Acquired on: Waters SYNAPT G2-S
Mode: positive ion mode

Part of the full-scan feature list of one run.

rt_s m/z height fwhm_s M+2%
939 568.2618 4.6e3 17 -
939 562.3247 3.1e3 21 -
939 429.3181 2.4e3 21 -
939 573.2995 1.7e3 21 -
944 638.2708 3.2e3 17 -
947 507.2668 4.5e3 26 -
956 827.1877 7.7e3 12 -
956 827.8313 7.4e3 24 -
956 827.0938 7.0e3 16 -
956 827.1357 6.5e3 30 -
956 792.5950 6.2e3 21 -
956 808.9024 5.9e3 21 -
956 848.4911 5.8e3 21 -
956 792.5096 5.5e3 16 -
956 770.5174 5.3e3 34 -
956 763.1289 3.9e3 21 -
956 845.5181 3.4e3 30 -
960 770.2750 8.8e3 16 -
960 770.3186 7.9e3 26 -
960 814.1963 5.8e3 16 -
960 842.5045 5.7e3 21 -
960 839.4542 4.9e3 45 -
960 793.5391 4.7e3 30 -
960 840.4963 3.5e3 42 -
965 799.3796 4.5e3 26 -
968 838.5033 5.0e3 30 -
968 172.8616 4.7e3 12 -
968 278.8334 3.3e3 17 -
968 213.8881 2.9e3 12 -
973 258.8854 3.4e3 20 -
973 280.0958 1.8e3 28 -
973 190.9327 1.6e3 20 -
977 348.0678 1.9e3 36 -
977 520.2660 1.7e3 15 -
977 408.7908 9.3e2 43 -
977 340.8073 7.2e2 23 -
985 347.8162 1.5e3 36 -
985 348.0711 1.4e3 32 -
985 308.8689 7.5e2 80 -
985 318.8623 4.8e2 59 -
985 379.7896 4.5e2 43 -
989 518.3192 2.0e3 40 -
989 496.3402 1.1e3 20 -
989 546.3515 8.7e2 20 -
989 409.7878 3.7e2 28 -
993 307.8605 2.9e3 95 -
993 412.7617 1.0e3 36 -
993 414.2673 8.2e2 72 -
993 407.7843 5.9e2 31 -
997 396.7901 8.0e2 56 -
997 453.7863 6.4e2 25 -
997 330.8470 5.6e2 75 -
997 373.8146 5.5e2 40 -
997 348.8889 5.4e2 48 -
997 417.7757 5.4e2 36 -
997 425.7969 5.0e2 25 -
997 370.8380 3.5e2 20 -
997 345.8562 3.4e2 16 -
997 387.8066 3.3e2 78 -
997 313.8786 3.1e2 48 -
997 403.7776 2.8e2 36 -
997 332.8470 1.9e2 40 -
1002 367.8278 1.2e3 20 -
1002 392.8165 1.1e3 36 -
1002 429.2385 5.9e2 48 -
1002 357.8089 5.4e2 43 -
1002 309.8653 4.5e2 48 -
1002 375.8165 3.6e2 40 -
1002 519.3255 3.4e2 25 -
1002 408.8525 3.3e2 48 -
1002 474.7725 3.2e2 31 -
1002 434.7802 3.2e2 109 -
1002 457.7714 2.9e2 16 -
1002 438.8267 2.7e2 20 -
1002 415.7969 2.0e2 36 -
1005 392.8116 1.2e3 25 -
1005 411.7564 6.8e2 41 -
1005 397.7969 4.8e2 75 -
1005 297.8338 4.7e2 72 -
1005 386.8031 4.1e2 44 -
1005 325.8406 4.0e2 63 -
1005 454.7884 4.0e2 64 -
1005 448.7722 3.2e2 43 -
1005 456.7623 3.2e2 59 -
1005 544.3311 2.8e2 64 -
1005 449.7494 2.5e2 41 -
1005 280.8653 2.3e2 44 -
1010 369.8265 8.6e2 56 -
1010 357.8415 7.3e2 72 -
1010 324.8321 5.2e2 75 -
1010 437.8193 4.6e2 48 -
1010 664.1735 3.1e2 28 -
1010 485.7612 2.5e2 41 -
1013 334.8201 8.0e2 56 -
1013 347.8518 6.2e2 36 -
1013 331.8385 5.1e2 67 -
1013 469.7544 4.6e2 33 -
1013 429.7726 3.6e2 52 -
1013 361.8151 3.4e2 43 -
1013 395.8328 2.9e2 33 -
1013 415.7657 2.1e2 40 -
1013 241.8803 2.0e2 48 -
1013 480.7431 2.0e2 67 -
1013 508.7440 1.9e2 36 -
1017 402.8069 9.4e2 44 -
1017 407.8209 7.7e2 96 -
1017 318.8564 7.0e2 59 -
1017 552.7451 6.2e2 33 -
1017 418.7727 5.8e2 48 -
1017 363.8562 4.7e2 36 -
1017 337.8590 4.3e2 44 -
1017 352.8293 4.1e2 109 -
1017 269.9083 3.6e2 48 -
1017 355.8080 3.5e2 50 -
1017 490.7395 3.2e2 36 -
1017 408.7994 3.1e2 23 -
1017 390.8231 2.8e2 28 -
1017 384.8039 2.4e2 55 -
1017 595.7112 2.4e2 20 -
1021 399.7990 1.0e3 41 -
1021 401.8036 6.7e2 60 -
1021 379.8265 5.9e2 48 -
1021 385.8474 5.5e2 31 -
1021 389.8099 3.5e2 72 -
1021 554.7439 3.5e2 60 -
1021 375.8451 3.3e2 95 -
1021 552.7553 2.9e2 31 -
1021 459.7624 2.5e2 28 -
1021 382.8619 2.1e2 31 -
1021 459.7993 1.8e2 31 -
1025 268.9136 8.6e2 39 -
1025 402.8130 7.0e2 23 -
1025 424.7910 4.3e2 78 -
1025 409.8138 4.1e2 43 -
1025 267.8746 4.0e2 49 -
1025 477.7733 3.7e2 228 -
1025 486.7546 2.8e2 44 -
1025 214.9158 2.8e2 39 -
1025 367.8014 2.8e2 61 -
1029 329.8450 9.0e2 64 -
1029 470.7978 4.1e2 101 -
1029 484.7603 3.1e2 116 -
1029 370.8415 2.3e2 89 -
1029 463.7754 2.2e2 33 -
1033 339.8366 5.9e2 23 -
1033 394.7962 3.9e2 44 -
1033 457.7667 3.2e2 55 -
1033 355.0746 2.7e2 24 -
1033 335.8546 2.5e2 43 -
1033 447.8044 2.3e2 24 -
1033 555.7446 1.9e2 39 -
1033 519.7283 1.8e2 21 -
1033 490.8406 1.5e2 39 -
1038 360.8796 3.3e2 47 -
1038 417.7790 3.2e2 63 -
1038 507.7389 2.3e2 60 -
1041 524.7484 3.4e2 86 -
1041 471.7905 2.4e2 40 -
1041 475.7765 2.0e2 35 -
1041 502.7661 2.0e2 28 -
1044 317.8543 1.3e3 34 -
1044 373.8147 4.5e2 31 -
1044 314.8760 3.9e2 36 -
1044 405.8472 2.8e2 26 -
1044 470.7531 2.7e2 32 -
1044 437.8094 2.5e2 36 -
1044 389.7815 2.4e2 50 -
1044 387.8325 2.0e2 39 -
1044 567.7792 1.9e2 35 -
1044 502.7374 1.6e2 59 -
1049 339.8326 9.1e2 83 -
1049 357.8455 6.5e2 35 -
1049 337.8633 5.2e2 35 -
1049 323.8308 4.0e2 31 -
1049 364.8234 3.4e2 60 -
1049 542.3235 3.2e2 31 -
1049 453.7835 3.0e2 77 -
1049 377.8522 2.9e2 65 -
1049 151.9223 2.4e2 72 -
1049 507.7533 2.4e2 26 -
1049 421.8165 2.4e2 50 -
1049 269.8747 2.4e2 50 -
1049 467.7844 2.2e2 35 -
1049 475.8043 2.1e2 35 -
1049 468.7581 2.0e2 34 -
1049 403.7911 1.9e2 23 -
1053 392.8146 6.8e2 23 -
1053 492.7757 4.2e2 103 -
1053 429.2329 3.8e2 31 -
1053 382.8312 2.6e2 73 -
1053 485.7677 2.1e2 50 -
1057 335.8630 8.3e2 99 -
1057 347.8134 4.6e2 47 -
1057 324.8335 4.4e2 65 -
1057 190.9356 2.6e2 31 -
1057 430.9154 2.4e2 52 -
1057 586.3058 2.0e2 19 -
1057 399.8321 1.7e2 31 -
1060 345.8532 6.0e2 93 -
1060 518.3251 4.9e2 44 -
1060 363.8632 4.5e2 39 -
1060 355.0709 4.1e2 31 -
1060 447.8113 3.5e2 39 -
1060 397.8307 2.9e2 65 -
1060 371.8293 2.9e2 78 -
1060 484.1142 2.8e2 81 -
1060 596.7109 2.7e2 86 -
1060 408.8162 2.6e2 49 -
1060 363.7917 2.3e2 23 -
1060 491.7405 2.0e2 39 -
1060 310.8643 2.0e2 24 -
1060 466.7487 1.7e2 53 -
1064 664.1675 4.8e2 83 -
1064 456.7686 2.8e2 20 -
1064 462.2653 2.4e2 49 -
1064 567.7468 2.1e2 45 -
1064 475.7694 1.9e2 57 -
1064 455.7679 1.6e2 44 -
1064 394.8123 1.5e2 19 -
1068 347.8482 5.0e2 39 -
1068 464.7781 3.5e2 87 -
1068 296.9020 3.4e2 44 -
1068 439.7856 3.1e2 32 -
1068 425.7989 2.6e2 38 -
1068 376.8486 2.1e2 23 -
1068 431.8021 1.8e2 31 -
1072 365.1041 8.4e2 65 -
1072 379.8238 8.2e2 62 -
1072 309.8563 5.3e2 57 -
1072 262.8649 4.7e2 95 -
1072 325.8355 4.1e2 46 -
1072 318.8615 3.6e2 31 -
1072 441.2948 2.9e2 60 -
1072 386.8003 2.8e2 93 -
1076 251.8988 2.4e2 46 -
1076 429.7662 2.4e2 77 -
1076 459.8007 2.4e2 28 -
1076 403.8070 2.3e2 24 -
1076 386.8392 2.2e2 16 -
1076 400.8007 2.1e2 34 -
1080 311.8355 5.6e2 128 -
1080 367.8233 5.2e2 46 -
1080 412.7973 5.1e2 70 -
1080 369.8362 3.8e2 42 -
1080 467.7930 3.6e2 77 -
1080 391.8165 3.6e2 88 -
1080 387.8392 3.5e2 38 -
1080 318.8506 3.2e2 44 -
1080 425.8283 3.2e2 42 -
1080 234.8643 2.3e2 46 -
1080 459.7618 1.8e2 42 -
1080 367.8054 1.7e2 32 -
1080 281.8620 1.6e2 21 -
1080 286.9206 1.5e2 38 -
1085 385.8466 5.5e2 31 -
1085 396.7890 5.4e2 28 -
1085 385.8095 4.2e2 60 -
1085 301.8506 3.7e2 26 -
1085 418.8761 3.6e2 31 -
1085 370.8350 3.2e2 28 -
1085 456.7588 2.8e2 21 -
1085 357.8093 2.7e2 26 -
1085 295.8411 2.3e2 26 -
1085 576.2344 1.9e2 34 -
1085 381.0781 1.9e2 21 -
1085 405.8422 1.6e2 34 -
1088 392.8166 8.0e2 46 -
1088 314.8797 3.2e2 23 -
1088 517.7403 2.1e2 26 -
1088 435.7777 2.0e2 38 -
1088 427.7711 1.9e2 34 -
1091 389.8152 4.6e2 62 -
1091 308.8737 2.9e2 51 -
1091 289.8557 2.4e2 30 -
1091 547.7302 2.3e2 59 -
1091 308.8588 2.3e2 13 -
1091 414.8370 1.6e2 30 -
1094 367.8327 9.4e2 30 -
1094 395.7944 3.5e2 44 -
1094 468.7936 3.0e2 23 -
1094 359.8367 2.1e2 57 -
1094 368.8277 2.0e2 46 -
1094 401.7943 1.6e2 26 -
1098 331.8458 3.9e2 126 -
1098 418.7768 3.3e2 81 -
1098 507.7450 3.1e2 46 -
1098 560.9116 2.7e2 66 -
1098 483.7516 2.1e2 34 -
1098 441.7825 1.8e2 49 -
1098 459.7923 1.6e2 26 -
1103 491.7720 2.4e2 25 -
1103 398.8347 2.1e2 49 -
1103 468.7606 2.0e2 38 -
1103 413.7921 1.6e2 26 -
1103 498.8963 1.3e2 30 -
1106 347.8178 4.0e2 117 -
1106 425.7904 2.9e2 61 -
1106 357.8051 2.9e2 23 -
1106 393.8230 2.8e2 46 -
1106 214.9167 2.0e2 37 -
1109 295.8342 5.1e2 31 -
1109 267.8763 4.0e2 67 -
1109 362.9216 3.5e2 26 -
1109 464.7817 2.9e2 23 -
1109 347.8437 2.8e2 37 -
1109 462.7796 2.7e2 68 -
1109 413.8415 2.7e2 41 -
1109 409.8149 2.6e2 57 -
1109 387.8123 2.2e2 23 -
1109 370.8449 2.0e2 23 -
1109 324.8276 1.9e2 42 -
1109 471.7909 1.9e2 38 -
1109 485.7615 1.8e2 27 -
1109 410.8259 1.4e2 39 -
1114 389.8092 3.7e2 78 -
1114 311.8313 3.4e2 31 -
1114 350.8863 3.2e2 50 -
1114 355.8062 3.0e2 57 -
1114 381.8233 2.8e2 59 -
1114 529.7524 2.7e2 30 -
1114 396.7840 2.5e2 30 -
1114 234.9015 1.9e2 33 -
1114 371.8302 1.8e2 39 -
1114 332.9485 1.7e2 35 -
1118 369.8320 9.5e2 219 -
1118 360.8854 6.6e2 133 -
1118 392.8117 4.9e2 71 -
1118 385.8017 4.2e2 23 -
1118 363.8180 3.6e2 56 -
1118 312.8370 3.3e2 73 -
1118 554.7405 1.7e2 28 -
1122 370.8306 3.6e2 49 -
1122 441.2957 3.0e2 22 -
1125 385.8405 9.5e2 103 -
1125 439.7912 4.6e2 32 -
1125 367.8417 3.5e2 19 -
1125 311.8395 3.1e2 23 -
1125 613.1614 2.6e2 119 -
1125 377.8528 2.6e2 55 -
1125 403.8101 2.3e2 53 -
1125 350.8206 2.3e2 31 -
1125 389.7810 2.1e2 56 -
1125 289.8585 2.0e2 26 -
1125 383.8462 1.8e2 32 -
1125 517.7339 1.4e2 22 -
1129 337.8586 3.6e2 35 -
1129 379.8289 2.9e2 53 -
1129 270.9073 2.8e2 27 -
1129 469.7803 2.5e2 61 -
1129 375.8100 2.3e2 67 -
1129 408.7825 2.3e2 32 -
1129 456.7573 2.3e2 23 -
1129 380.8278 2.1e2 28 -
1129 381.0774 2.0e2 22 -
1129 401.7737 1.6e2 17 -
1133 339.8335 7.1e2 207 -
1133 409.8186 3.8e2 29 -
1133 282.9022 3.6e2 40 -
1133 375.8460 3.0e2 59 -
1133 415.7736 2.7e2 14 -
1133 418.8732 1.8e2 23 -
1133 473.8323 1.6e2 27 -
1136 317.8165 3.5e2 52 -
1136 527.1570 3.2e2 39 -
1136 370.0506 3.0e2 107 -
1136 507.7810 2.8e2 26 -
1136 440.7642 2.7e2 67 -
1136 451.7432 1.5e2 13 -
1136 446.7719 1.4e2 25 -
1137 402.8019 4.5e2 55 -
1137 461.7716 3.5e2 127 -
1137 434.7823 3.0e2 43 -
1137 447.8117 3.0e2 93 -
1137 387.8372 2.9e2 14 -
1137 386.7989 2.8e2 29 -
1137 302.0812 2.7e2 10 -
1137 318.8630 2.5e2 41 -
1137 507.7481 2.2e2 18 -
1137 356.8054 2.2e2 40 -
1137 539.7472 1.5e2 21 -
1137 342.8321 1.4e2 29 -
1142 428.0353 4.5e2 145 -
1142 401.8023 4.3e2 70 -
1142 402.8132 4.1e2 21 -
1142 407.7834 3.2e2 67 -
1142 467.7893 2.4e2 48 -
1142 424.7971 2.1e2 21 -
1142 395.7874 2.1e2 58 -
1142 422.8512 2.1e2 55 -
1142 281.8609 1.8e2 31 -
1142 486.7538 1.7e2 29 -
1142 405.8016 1.6e2 37 -
1145 401.8077 3.5e2 63 -
1145 432.7764 3.5e2 32 -
1145 403.8053 2.8e2 37 -
1145 397.7912 2.7e2 40 -
1145 337.8538 2.5e2 26 -
1145 439.7986 2.3e2 58 -
1145 365.8535 2.3e2 37 -
1147 399.7993 7.9e2 59 -
